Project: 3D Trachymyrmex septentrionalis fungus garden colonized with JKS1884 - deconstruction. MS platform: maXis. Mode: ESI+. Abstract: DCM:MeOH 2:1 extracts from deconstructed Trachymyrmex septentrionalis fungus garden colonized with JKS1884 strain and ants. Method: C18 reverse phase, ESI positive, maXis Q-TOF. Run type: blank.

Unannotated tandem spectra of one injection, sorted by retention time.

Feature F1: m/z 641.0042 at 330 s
# WEAK (up to 15%)
140.0668	194.9479	208.9442	272.8358	310.0133	314.2973	318.0354	446.1623	511.5678	561.9939	582.0259	603.0105
# STRONG (over 15%)
602.0258	641.0126

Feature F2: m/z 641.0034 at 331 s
# WEAK (up to 15%)
170.9525	293.9317	411.8815	438.1841	455.9973	478.9541	536.1972	539.8613	542.7194
# STRONG (over 15%)
393.9611	582.0090	602.0231	603.0330	641.0004

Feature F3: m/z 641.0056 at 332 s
# WEAK (up to 15%)
171.0278	300.9847	338.1948	355.2232	397.9779	424.9462	520.0017	536.0969	582.0264	603.0272	604.0114	622.0335	639.3292
# STRONG (over 15%)
602.0215

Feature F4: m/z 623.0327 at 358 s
# WEAK (up to 15%)
289.9438	331.9520	351.9585	415.9724	457.9827	541.0090
# STRONG (over 15%)
393.9705	413.9770	455.9863	475.9930	477.9894	540.0055	558.0175	623.0320

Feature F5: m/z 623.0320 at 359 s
# WEAK (up to 15%)
289.9421	331.9528	351.9599	457.9830	541.0078
# STRONG (over 15%)
393.9705	413.9766	415.9704	455.9858	475.9915	477.9893	540.0053	558.0162	623.0323

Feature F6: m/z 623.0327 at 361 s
# WEAK (up to 15%)
289.9426	331.9522	351.9582	415.9714	457.9821	541.0098
# STRONG (over 15%)
393.9706	413.9772	455.9865	475.9940	477.9891	540.0055	558.0155	623.0327

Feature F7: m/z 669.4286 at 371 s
# WEAK (up to 15%)
146.0272	217.0814	218.0824	247.0759	257.1104	340.2083	373.1766	540.0042	602.0158
# STRONG (over 15%)
229.0820	230.0791	339.1868	357.1942	622.0309

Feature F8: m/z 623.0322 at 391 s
# WEAK (up to 15%)
289.9447	331.9528	351.9601	413.9763	415.9713	457.9830	541.0096
# STRONG (over 15%)
393.9696	455.9871	475.9928	477.9887	540.0062	558.0164	623.0319

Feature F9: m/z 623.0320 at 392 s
# WEAK (up to 15%)
331.9533	351.9589	353.9529	457.9813	541.0070
# STRONG (over 15%)
393.9699	413.9755	415.9716	455.9863	475.9940	477.9900	540.0065	558.0158	623.0320

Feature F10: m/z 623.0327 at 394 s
# WEAK (up to 15%)
289.9443	331.9525	351.9599	415.9727	457.9823	541.0082
# STRONG (over 15%)
393.9713	413.9755	455.9856	475.9943	477.9897	540.0057	558.0157	623.0322

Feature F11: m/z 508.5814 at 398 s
# WEAK (up to 15%)
112.0556	150.9667	156.0141	170.9792	223.0049	284.3275	325.0415	361.0193
# STRONG (over 15%)
508.5793

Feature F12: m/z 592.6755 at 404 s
# WEAK (up to 15%)
145.0556	239.9545	264.1085	285.3305	295.0954	358.9176	406.1644	562.0204
# STRONG (over 15%)
592.6764

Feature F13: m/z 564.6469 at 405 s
# WEAK (up to 15%)
132.9859	254.2849	259.0468	301.2166	367.0118	487.7787	500.8043	562.3899
# STRONG (over 15%)
564.6406

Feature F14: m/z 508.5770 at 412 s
# WEAK (up to 15%)
165.0903	223.1246	232.9750	254.8699	256.3059	284.3299	312.2097	425.8271
# STRONG (over 15%)
508.5784

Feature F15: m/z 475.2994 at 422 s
# WEAK (up to 15%)
190.9595	215.1350	228.1874	252.0524	289.1462	308.1147	325.1084	339.2159	341.1036	364.1733	419.2318
# STRONG (over 15%)
251.0448	307.1093	363.1740

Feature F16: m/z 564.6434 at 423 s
# WEAK (up to 15%)
147.0787	214.0956	244.0969	277.2435	295.1241	340.0662	370.3536	425.3539	429.2488	562.3051
# STRONG (over 15%)
564.6412

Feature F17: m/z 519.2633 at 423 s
# WEAK (up to 15%)
109.1011	176.0677	251.0517	321.2363	364.1701	368.3583	517.3804
# STRONG (over 15%)
519.2609

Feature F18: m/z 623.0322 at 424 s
# WEAK (up to 15%)
289.9408	331.9546	351.9583	413.9759	457.9833	541.0076
# STRONG (over 15%)
393.9706	415.9707	455.9851	475.9927	477.9892	540.0062	558.0165	623.0331

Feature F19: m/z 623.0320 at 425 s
# WEAK (up to 15%)
289.9419	331.9518	351.9588	415.9716	457.9827	541.0108
# STRONG (over 15%)
393.9702	413.9767	455.9867	475.9940	477.9903	540.0054	558.0163	623.0312

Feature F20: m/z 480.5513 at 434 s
# WEAK (up to 15%)
125.0652	162.9379	188.9995	202.1017	225.0459	464.4762
# STRONG (over 15%)
480.5464

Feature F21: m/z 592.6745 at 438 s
# WEAK (up to 15%)
142.1019	151.0406	190.0475	206.1895	223.1349	284.3325	336.1755	493.4117	519.3347	574.5851	590.4308	590.6506	590.7008
# STRONG (over 15%)
592.6708

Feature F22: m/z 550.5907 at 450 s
# WEAK (up to 15%)
135.0018	192.1689	210.0662	284.3321	298.3153	300.3181	322.1150	431.9824	468.2045	493.0228	534.5945	548.6185
# STRONG (over 15%)
296.3285	550.5931

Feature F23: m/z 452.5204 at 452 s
# WEAK (up to 15%)
161.0180	200.2384	205.9872	300.3273	317.1964	367.3969	450.5182
# STRONG (over 15%)
452.5190

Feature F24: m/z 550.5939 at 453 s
# WEAK (up to 15%)
163.1515	225.1597	257.2368	268.2729	297.2812	299.0563	340.3172	493.3650	534.5923	548.5526
# STRONG (over 15%)
267.2671	284.3351	296.3260	550.5932

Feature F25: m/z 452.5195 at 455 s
# WEAK (up to 15%)
135.1227	169.1059	198.2286	201.2465	202.0928	217.1540	228.2722	229.2185	274.1274	280.0956	284.3260	415.2963
# STRONG (over 15%)
452.5196

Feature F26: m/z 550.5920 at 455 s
# WEAK (up to 15%)
95.0763	98.0619	162.0686	187.1110	189.0944	277.1683	282.3134	284.3268	367.2571	534.5520	534.5919	548.5774
# STRONG (over 15%)
296.3304	550.5904

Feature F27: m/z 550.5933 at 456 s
# WEAK (up to 15%)
109.1040	181.0414	183.1009	187.0934	205.1931	216.1181	242.2818	284.3224	301.3312	534.6288	549.0733
# STRONG (over 15%)
267.2673	296.3246	550.5916

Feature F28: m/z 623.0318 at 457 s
# WEAK (up to 15%)
289.9425	331.9529	351.9600	415.9712	457.9839	541.0074
# STRONG (over 15%)
393.9708	413.9759	455.9888	475.9950	477.9890	540.0060	558.0198	623.0336

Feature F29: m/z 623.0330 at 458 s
# WEAK (up to 15%)
289.9451	351.9595	415.9700	457.9833	541.0096
# STRONG (over 15%)
331.9527	393.9698	413.9766	455.9900	475.9924	477.9897	540.0064	558.0151	623.0333

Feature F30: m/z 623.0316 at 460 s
# WEAK (up to 15%)
287.9469	289.9424	331.9536	351.9588	413.9767	415.9696	541.0114
# STRONG (over 15%)
393.9706	455.9875	475.9926	477.9902	540.0060	558.0189	623.0333

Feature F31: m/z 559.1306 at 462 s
# WEAK (up to 15%)
223.0648	224.0643	225.0433	225.0602	226.0427	227.0393	286.0142	287.0042	299.0576	300.0673	301.0584	356.0649	357.0648
# STRONG (over 15%)
559.1309

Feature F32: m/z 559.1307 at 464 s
# WEAK (up to 15%)
223.0597	224.0577	225.0430	226.0363	226.0627	227.0410	287.0096	299.0620	301.0586	302.0573	303.0235	357.0663	358.0637
# STRONG (over 15%)
559.1326

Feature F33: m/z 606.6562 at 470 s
# WEAK (up to 15%)
109.1040	147.1419	156.1290	167.0111	229.1439	235.2366	241.1303	263.0033	267.2654	293.2131	323.3273	352.3843	604.6849
# STRONG (over 15%)
606.6552

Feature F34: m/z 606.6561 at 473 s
# WEAK (up to 15%)
191.0332	203.1718	210.0941	247.0585	249.1603	284.3268	289.0966	296.3258	323.3247	340.3714	590.6758	604.6574
# STRONG (over 15%)
267.2702	606.6563

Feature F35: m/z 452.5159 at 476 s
# WEAK (up to 15%)
97.0995	109.0978	163.0765	191.1903	200.2424	232.9889	300.3227	301.3313	335.1119	342.0064	349.2372	390.2625	450.5060
# STRONG (over 15%)
452.5175

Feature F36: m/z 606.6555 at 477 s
# WEAK (up to 15%)
200.9512	229.1423	267.2669	284.3305	296.3265	298.1349	309.0983	323.3300	352.3426	354.3643	378.3810	590.6567	604.6611
# STRONG (over 15%)
606.6528

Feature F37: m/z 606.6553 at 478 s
# WEAK (up to 15%)
111.0767	137.1005	211.1313	224.2324	296.3326	323.3309	352.3929	373.2321	417.3402	551.2557	590.6133	604.6417
# STRONG (over 15%)
267.2668	606.6533

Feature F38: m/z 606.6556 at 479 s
# WEAK (up to 15%)
144.0903	155.0150	173.1132	255.1590	268.2655	284.3236	296.3322	298.3121	309.1095	323.3369	383.2379	590.6707
# STRONG (over 15%)
267.2679	606.6545

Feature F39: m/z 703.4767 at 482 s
# WEAK (up to 15%)
108.0914	229.1463	263.1175	317.2132	335.2209	435.2372	447.2691	557.3524	576.3618	616.3819	703.4774
# STRONG (over 15%)
184.0731	487.2623	488.2633

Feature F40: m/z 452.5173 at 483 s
# WEAK (up to 15%)
109.1036	150.0656	173.1335	200.2390	200.9565	247.0834	256.3034	282.3127	284.3301	300.3246	301.3243	353.3718	369.7716
# STRONG (over 15%)
452.5180

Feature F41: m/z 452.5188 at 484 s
# WEAK (up to 15%)
135.1197	172.2097	256.3067	282.3212	284.3323	300.2765	301.3231	326.3765	328.3531	350.1784	380.3838	446.2437
# STRONG (over 15%)
300.3287	452.5171

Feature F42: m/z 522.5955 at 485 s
# WEAK (up to 15%)
162.9071	222.0819	239.2363	240.2402	268.2948	296.3293	341.1817	352.3795	373.1828	381.2831	383.2976	506.5777	520.5792
# STRONG (over 15%)
522.5916

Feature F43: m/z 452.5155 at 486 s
# WEAK (up to 15%)
95.0839	137.1290	153.1322	200.2402	275.1191	282.3113	284.3310	285.3271	300.2787	300.3253	307.2517	324.9967	340.3955
# STRONG (over 15%)
452.5178

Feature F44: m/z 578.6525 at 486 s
# WEAK (up to 15%)
109.1051	204.1865	267.2768	268.3002	270.3151	296.3261	298.3406	300.2962	323.3288	326.3822	500.8308	563.6341	576.6352
# STRONG (over 15%)
578.6600

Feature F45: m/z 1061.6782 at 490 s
# WEAK (up to 15%)
613.3680	813.4734
# STRONG (over 15%)
333.2057	533.3505	641.3596	699.4512	741.4570	867.5626	901.5624	902.5557	973.5923	974.5795	975.5850	1061.6852

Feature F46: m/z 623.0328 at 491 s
# WEAK (up to 15%)
289.9432	331.9557	351.9611	413.9763	415.9732	541.0093	620.7056
# STRONG (over 15%)
393.9708	455.9880	475.9937	477.9894	540.0065	558.0160	623.0317

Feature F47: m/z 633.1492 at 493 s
# WEAK (up to 15%)
223.0651	224.0628	225.0550	285.0088	287.0076	299.0619	300.0616	301.0591	355.0669	356.0716	357.0685	358.0680	361.0262
# STRONG (over 15%)
633.1509

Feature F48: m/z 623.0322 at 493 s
# WEAK (up to 15%)
289.9424	331.9517	351.9582	541.0076
# STRONG (over 15%)
393.9716	413.9761	415.9712	455.9856	475.9930	477.9902	540.0051	558.0169	620.7058	623.0328

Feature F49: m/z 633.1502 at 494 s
# WEAK (up to 15%)
223.0641	224.0623	225.0410	225.0595	226.0423	285.0063	299.0617	300.0610	301.0605	356.0697	357.0676	358.0706	361.0283
# STRONG (over 15%)
633.1501

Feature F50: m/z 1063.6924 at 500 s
# WEAK (up to 15%)
277.1378	367.2119	379.2039	405.2159	477.2538	504.2887	587.3532	589.3400	699.4628	719.4678	755.4688	865.5452
# STRONG (over 15%)
801.4735	1063.6990

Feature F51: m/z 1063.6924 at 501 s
# STRONG (over 15%)
181.0471	247.1322	335.2123	389.2281	461.2550	588.3585	590.3124	601.3491	627.3541	713.4445	731.4594	903.5793	1061.6613	1063.6899

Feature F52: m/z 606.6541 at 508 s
# WEAK (up to 15%)
109.1025	126.0664	267.2653	268.2730	270.3067	284.3322	296.3336	298.3369	323.3289	352.3969	590.6508	604.6338	604.6906
# STRONG (over 15%)
606.6523

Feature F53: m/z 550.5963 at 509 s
# WEAK (up to 15%)
95.0892	185.0161	267.2679	268.2707	282.3192	284.3302	297.3342	300.3207	324.3675	340.3938	534.5870	548.6077
# STRONG (over 15%)
296.3333	550.5926

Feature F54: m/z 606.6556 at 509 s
# WEAK (up to 15%)
109.1019	137.0726	242.8541	284.3370	296.3339	298.3541	309.1770	323.3298	352.3900	353.4002	603.6473	604.6677
# STRONG (over 15%)
267.2651	606.6582

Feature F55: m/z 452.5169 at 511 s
# WEAK (up to 15%)
200.2389	301.3239
# STRONG (over 15%)
300.3240	452.5164

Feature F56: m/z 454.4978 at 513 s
# WEAK (up to 15%)
282.3112	302.3320
# STRONG (over 15%)
300.3245	301.3263	452.5178

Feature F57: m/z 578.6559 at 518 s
# WEAK (up to 15%)
97.0983	149.1347	243.1753	267.2689	268.2908	270.3162	284.3323	296.2981	296.3374	324.3555	326.3770	563.6285	576.6366
# STRONG (over 15%)
578.6522

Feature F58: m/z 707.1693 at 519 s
# WEAK (up to 15%)
223.0638	225.0473	285.0103	287.0074	299.0633	300.0626	301.0600	355.0690	356.0701	357.0679	359.0283	360.0309	361.0260
# STRONG (over 15%)
707.1700

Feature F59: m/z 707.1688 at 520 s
# WEAK (up to 15%)
184.0748	223.0657	225.0435	287.0010	299.0626	300.0633	301.0586	355.0699	356.0685	357.0652	358.0680	359.0249	361.0279
# STRONG (over 15%)
707.1701

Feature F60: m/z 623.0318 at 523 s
# WEAK (up to 15%)
331.9527	351.9573	415.9729	457.9831	541.0085
# STRONG (over 15%)
393.9688	413.9759	455.9875	475.9940	477.9891	540.0056	558.0171	620.7058	623.0320

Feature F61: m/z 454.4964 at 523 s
# WEAK (up to 15%)
282.3160
# STRONG (over 15%)
300.3247	301.3286	452.5162

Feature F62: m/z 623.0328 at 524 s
# WEAK (up to 15%)
331.9514	351.9591	413.9748	457.9800	541.0079
# STRONG (over 15%)
393.9709	415.9717	455.9880	475.9936	477.9884	540.0052	558.0144	620.7056	623.0320

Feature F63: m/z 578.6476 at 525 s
# WEAK (up to 15%)
95.0860	239.2349	268.2982	270.3155	296.3270	300.3284	323.3183	324.3275	324.3669	325.3708	326.3745	562.6217	576.6475
# STRONG (over 15%)
578.6516

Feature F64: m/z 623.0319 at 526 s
# WEAK (up to 15%)
289.9433	331.9544	351.9586	413.9771	541.0124
# STRONG (over 15%)
393.9705	415.9709	455.9862	475.9929	477.9895	540.0052	558.0164	620.7061	623.0312

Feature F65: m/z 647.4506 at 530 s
# STRONG (over 15%)
100.1133	123.1191	181.0732	198.0433	208.1062	259.2016	286.3041	295.1700	321.0815	340.3936	356.3943	391.2033	521.1331	647.4572

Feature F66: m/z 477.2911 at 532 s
# WEAK (up to 15%)
147.1176	153.0694	254.0472	256.2940	271.0511	310.1118	365.1693	366.1740
# STRONG (over 15%)
253.0428	309.1035

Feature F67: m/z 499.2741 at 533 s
# WEAK (up to 15%)
165.0927	171.0152	213.1196	268.3025	270.3175	338.3787	339.3846	343.3170	356.3881	439.2023	495.5573	496.5696	497.5415
# STRONG (over 15%)
499.2738

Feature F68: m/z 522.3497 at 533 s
# STRONG (over 15%)
167.0490	239.2310	240.2392	253.0407	254.0465	267.2715	268.2916	270.3120	271.3140	282.3112	284.3290	296.3348	312.3551	520.5818

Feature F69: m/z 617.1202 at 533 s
# WEAK (up to 15%)
225.0451	227.0346	284.0469	299.0653	300.0612	302.0626	355.0692	356.0723	357.0674	415.9684	558.0087
# STRONG (over 15%)
223.0624	301.0594	617.1224

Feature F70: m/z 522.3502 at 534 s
# WEAK (up to 15%)
198.2244	208.9066	267.2703	368.3710	520.3818
# STRONG (over 15%)
95.0851	268.2992	270.3133	297.3227	328.3533	356.3871	481.2755	506.5714	520.5814

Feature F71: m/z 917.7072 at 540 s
# WEAK (up to 15%)
515.3622	573.4869	755.6124	829.6052	830.6273	883.6738	884.6806
# STRONG (over 15%)
745.6096	757.5931	758.6018	771.6113	772.6103	883.7104	917.7119

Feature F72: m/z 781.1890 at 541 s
# WEAK (up to 15%)
223.0635	285.0089	299.0627	300.0624	301.0602	355.0684	356.0710	357.0669	358.0674	359.0280	360.0281	361.0248	373.0946
# STRONG (over 15%)
781.1878

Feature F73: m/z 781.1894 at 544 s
# WEAK (up to 15%)
223.0619	300.0664	301.0546	355.0648	356.0710	357.0649	358.0706	359.0275	361.0246	373.0990	522.3827
# STRONG (over 15%)
184.0729	299.0579	781.1870

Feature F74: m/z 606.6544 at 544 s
# WEAK (up to 15%)
267.2731	268.2712	270.3166	285.3347	296.3290	323.3298	324.3290	340.3490	340.3900	352.3896	353.3929	590.6528	604.6716
# STRONG (over 15%)
606.6555

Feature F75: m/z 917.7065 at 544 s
# WEAK (up to 15%)
501.3470	573.3662	573.4918	759.6047	773.6107	884.7250
# STRONG (over 15%)
645.5107	755.6165	757.5928	758.6022	771.6120	772.6265	883.7148	917.7063

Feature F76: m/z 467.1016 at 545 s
# WEAK (up to 15%)
137.0983	156.1096	172.9864	225.0476	302.0664	328.3588	356.3849	357.3866	361.0246	395.2778	406.4493	464.5226	465.4663
# STRONG (over 15%)
467.1013

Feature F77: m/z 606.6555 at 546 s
# WEAK (up to 15%)
267.2666	268.2740	284.3357	295.3100	296.3351	323.3286	340.3905	341.4036	352.3921	356.3881	590.6458	604.5643	604.6731
# STRONG (over 15%)
606.6569

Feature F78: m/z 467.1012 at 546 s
# WEAK (up to 15%)
331.0966	465.2880
# STRONG (over 15%)
110.1054	126.1247	144.1422	166.1297	186.2143	242.2869	270.3030	293.1301	300.0681	356.3856	464.5259	467.1081

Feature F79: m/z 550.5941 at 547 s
# WEAK (up to 15%)
97.1003	109.1026	268.2732	269.2704	270.3175	285.3335	300.3289
# STRONG (over 15%)
267.2662	284.3276	296.3284	297.3347	356.3907	534.5922	548.6082

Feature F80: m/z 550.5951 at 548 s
# WEAK (up to 15%)
97.0959	268.2778	270.3244	282.3227	296.2622	297.3293	298.3118	298.3479	299.3040
# STRONG (over 15%)
267.2678	284.3275	296.3331	356.3866	548.6115

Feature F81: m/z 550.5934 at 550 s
# WEAK (up to 15%)
268.2699	270.3151	282.3163	284.3286	297.3350	299.0594	300.0539	300.3239	356.3967	534.5972	548.6112
# STRONG (over 15%)
267.2664	296.3303	550.5987

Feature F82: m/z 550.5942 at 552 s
# WEAK (up to 15%)
268.2698	270.3110	282.3127	284.3260	285.3380	297.3345	300.3223	356.3844	534.5930	548.5817	548.6136
# STRONG (over 15%)
267.2641	296.3306	550.5950

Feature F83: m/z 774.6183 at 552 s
# WEAK (up to 15%)
167.0530	168.1553	209.1229	225.0420	239.1001	299.0622	300.0533	355.0662	360.0150	415.0312	708.6273	774.6135
# STRONG (over 15%)
706.6324	707.6340

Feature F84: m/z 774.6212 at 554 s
# WEAK (up to 15%)
145.1072	163.1136	225.0478	299.0575	301.2101	359.0313	376.2133	433.2712	515.4081	521.3875	706.5377	771.6210
# STRONG (over 15%)
706.6318	707.6350

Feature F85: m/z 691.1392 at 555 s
# WEAK (up to 15%)
223.0637	224.0640	225.0456	226.0435	227.0382	285.0072	299.0625	300.0610	301.0639	355.0697	356.0710	357.0687	358.0659
# STRONG (over 15%)
691.1362

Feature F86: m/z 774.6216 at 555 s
# WEAK (up to 15%)
109.1041	239.0937	265.2553	319.2361	349.1783	489.3712	536.2785	639.1224	708.6365	709.6348	728.6170	771.6564
# STRONG (over 15%)
706.6312	707.6299

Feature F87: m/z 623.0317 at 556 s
# WEAK (up to 15%)
331.9542	351.9585	457.9801	541.0086
# STRONG (over 15%)
393.9684	413.9741	415.9741	455.9893	475.9954	477.9891	540.0057	558.0175	620.7059	623.0329

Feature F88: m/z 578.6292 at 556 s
# WEAK (up to 15%)
239.2400	268.2986	270.3182	282.3092	284.3302	285.3287	295.2939	296.3292	300.3198	324.3632	326.3731	352.3833	576.6370
# STRONG (over 15%)
578.6290

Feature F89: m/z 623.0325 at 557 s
# WEAK (up to 15%)
289.9419	351.9604	413.9762	541.0118
# STRONG (over 15%)
331.9518	393.9703	415.9726	455.9858	475.9916	477.9891	540.0059	558.0178	620.7057	623.0329

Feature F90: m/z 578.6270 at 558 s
# WEAK (up to 15%)
239.2322	270.3171	295.3065	296.3316	300.3249	323.3298	324.2964	324.3585	326.3392	326.3783	340.3891	356.3919	576.6420
# STRONG (over 15%)
578.6256

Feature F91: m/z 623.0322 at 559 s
# WEAK (up to 15%)
282.2766	289.9436	413.9784	415.9716	541.0099
# STRONG (over 15%)
331.9526	393.9700	455.9890	475.9933	477.9878	540.0057	558.0179	620.7062	623.0304
